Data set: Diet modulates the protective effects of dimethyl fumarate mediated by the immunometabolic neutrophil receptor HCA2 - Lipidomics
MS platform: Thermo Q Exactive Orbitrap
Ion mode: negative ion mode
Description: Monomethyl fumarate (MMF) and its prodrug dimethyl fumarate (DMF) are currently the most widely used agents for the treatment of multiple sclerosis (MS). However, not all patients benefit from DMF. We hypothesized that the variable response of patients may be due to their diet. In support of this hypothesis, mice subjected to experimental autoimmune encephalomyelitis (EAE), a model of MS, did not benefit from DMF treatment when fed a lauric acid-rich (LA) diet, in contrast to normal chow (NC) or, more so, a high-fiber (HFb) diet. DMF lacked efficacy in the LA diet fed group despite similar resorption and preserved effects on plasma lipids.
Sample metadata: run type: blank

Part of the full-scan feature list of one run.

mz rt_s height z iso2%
1042.807 2105 2.0e4 - -
1318.694 2106 2.8e4 - -
479.803 2106 2.2e4 - -
473.091 2106 2.1e4 - -
1264.723 2106 2.0e4 - -
933.826 2106 2.0e4 - -
649.859 2108 2.0e4 - -
497.788 2108 1.8e4 - -
1133.799 2109 3.3e4 - -
650.869 2109 2.4e4 - -
976.847 2109 2.2e4 - -
693.810 2109 2.1e4 - -
1476.724 2109 1.7e4 - -
770.865 2110 2.5e4 - -
837.751 2110 2.3e4 - -
1286.772 2110 2.0e4 - -
1014.825 2112 3.2e4 - -
905.738 2112 2.4e4 - -
857.820 2112 2.4e4 - -
919.080 2112 2.4e4 - -
448.909 2112 2.1e4 - -
1332.714 2112 2.1e4 - -
586.868 2112 1.8e4 - -
1032.731 2112 1.8e4 - -
725.853 2113 3.0e4 - -
514.800 2114 7.1e4 - -
707.824 2114 4.0e4 - -
569.855 2114 3.6e4 - -
380.922 2114 3.4e4 - -
521.893 2114 3.0e4 - -
639.837 2114 2.8e4 - -
992.775 2114 2.8e4 - -
855.617 2114 2.3e4 - -
558.837 2114 2.3e4 - -
555.839 2114 2.2e4 - -
497.813 2114 2.0e4 - -
652.837 2114 2.0e4 - -
843.798 2114 1.9e4 - -
1051.778 2116 2.4e4 - -
714.929 2116 2.3e4 - -
809.720 2116 2.3e4 - -
828.767 2116 2.3e4 - -
660.711 2116 2.1e4 - -
910.677 2116 2.1e4 - -
688.429 2116 1.8e4 - -
604.873 2116 1.8e4 - -
1154.928 2117 3.1e4 - -
954.809 2117 1.9e4 - -
519.150 2117 1.9e4 - -
439.889 2117 1.8e4 - -
845.588 2118 3.0e4 - -
1394.714 2118 2.6e4 - -
774.543 2118 2.6e4 - -
720.826 2118 2.4e4 - -
1239.022 2118 2.4e4 - -
1128.898 2118 2.4e4 - -
840.636 2118 2.3e4 - -
662.382 2118 2.1e4 - -
1334.148 2118 2.1e4 - -
1386.679 2118 2.0e4 - -
788.813 2118 1.9e4 - -
957.715 2118 1.9e4 - -
1223.026 2118 1.7e4 - -
1472.734 2120 2.9e4 - -
1124.767 2120 2.8e4 - -
908.859 2120 2.3e4 - -
350.859 2120 2.3e4 - -
553.804 2120 1.9e4 - -
740.849 2120 1.9e4 - -
511.803 2121 2.6e4 - -
935.845 2122 3.0e4 - -
672.861 2122 2.0e4 - -
838.850 2122 1.8e4 - -
782.916 2124 2.4e4 - -
1211.994 2124 2.4e4 - -
1250.709 2125 2.8e4 - -
818.553 2125 2.7e4 - -
685.866 2125 2.0e4 - -
1266.986 2126 2.3e4 - -
595.860 2126 2.3e4 - -
492.916 2126 2.1e4 - -
740.895 2126 2.0e4 - -
698.763 2126 1.9e4 - -
367.907 2126 1.9e4 - -
938.708 2126 1.8e4 - -
1566.966 2128 2.7e4 - -
1095.818 2128 2.4e4 - -
701.445 2128 2.0e4 - -
1466.972 2128 2.0e4 - -
877.707 2128 2.0e4 - -
719.483 2128 1.9e4 - -
430.067 2128 1.9e4 - -
718.445 2129 2.2e4 - -
1150.795 2129 1.9e4 - -
987.068 2129 1.8e4 - -
1394.716 2129 1.8e4 - -
919.811 2129 1.8e4 - -
1032.813 2130 2.0e4 - -
1389.211 2130 1.9e4 - -
731.834 2130 1.7e4 - -
